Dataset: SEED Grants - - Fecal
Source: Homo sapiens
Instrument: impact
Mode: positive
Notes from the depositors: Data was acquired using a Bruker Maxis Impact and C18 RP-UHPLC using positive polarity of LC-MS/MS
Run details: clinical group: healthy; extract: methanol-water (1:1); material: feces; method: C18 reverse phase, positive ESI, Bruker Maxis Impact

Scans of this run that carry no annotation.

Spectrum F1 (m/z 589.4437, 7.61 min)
strong (>30%): 589.4438
weak (<5%): 409.3557 547.3661 587.4277

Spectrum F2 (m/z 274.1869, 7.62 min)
strong (>30%): 139.0545 161.0695 163.0320 181.0428 183.0837 189.0498 207.0587 233.0755 251.0865 274.1869
medium (5-30%): 100.9945 119.0048 126.0483 137.0167 145.0213 148.0603 225.0690 252.0877

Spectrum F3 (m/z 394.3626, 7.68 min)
strong (>30%): 89.0618 133.0892 195.1280 285.1806 303.1913
medium (5-30%): 71.0865 85.1031 134.0923 151.1011 177.1143 207.0559 231.0898 267.1675 277.1015 304.1947 321.2081 391.7569

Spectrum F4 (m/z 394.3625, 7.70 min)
strong (>30%): 89.0621 133.0891 195.1276 285.1792 303.1907 391.7646
medium (5-30%): 145.1058 151.1014 177.1156 267.1689 277.1042 286.1788 304.1942 321.1992 392.2716

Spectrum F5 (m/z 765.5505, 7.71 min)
strong (>30%): 765.5519
weak (<5%): 762.5695 763.5303

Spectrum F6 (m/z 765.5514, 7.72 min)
strong (>30%): 765.5515
weak (<5%): 765.3277

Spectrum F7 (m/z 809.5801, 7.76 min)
strong (>30%): 809.5795
weak (<5%): 133.0883 355.2908 806.5709 807.5059 807.5721

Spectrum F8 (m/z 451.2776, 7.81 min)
strong (>30%): 451.2773
medium (5-30%): 133.0900 205.1632 229.1655 233.1587 395.2115 448.3211
weak (<5%): 89.0620 163.1164 189.1729 215.1519 234.1605 239.1566 383.3362 406.3409 435.3358 448.2862 449.3291

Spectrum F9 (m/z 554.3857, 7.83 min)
strong (>30%): 554.3859
weak (<5%): 89.0609 133.0893 327.2084 551.2922 551.3716 551.8772 552.3722

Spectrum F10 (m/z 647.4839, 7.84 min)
strong (>30%): 647.4851
medium (5-30%): 337.1133
weak (<5%): 338.1147 529.3846 599.3013 605.4139 643.8870 644.4144 644.4585 644.9197 645.4225 645.4593 645.9205

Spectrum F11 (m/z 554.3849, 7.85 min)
strong (>30%): 554.3851
weak (<5%): 117.0935 133.0879 551.3762 551.8837 552.3829

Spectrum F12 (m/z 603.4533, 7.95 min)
strong (>30%): 603.4556
medium (5-30%): 600.4331 601.3885 601.4423
weak (<5%): 215.1323 261.1173 365.1405 366.1440 397.3040 411.3690 485.3546 487.3765 568.2863 601.8878
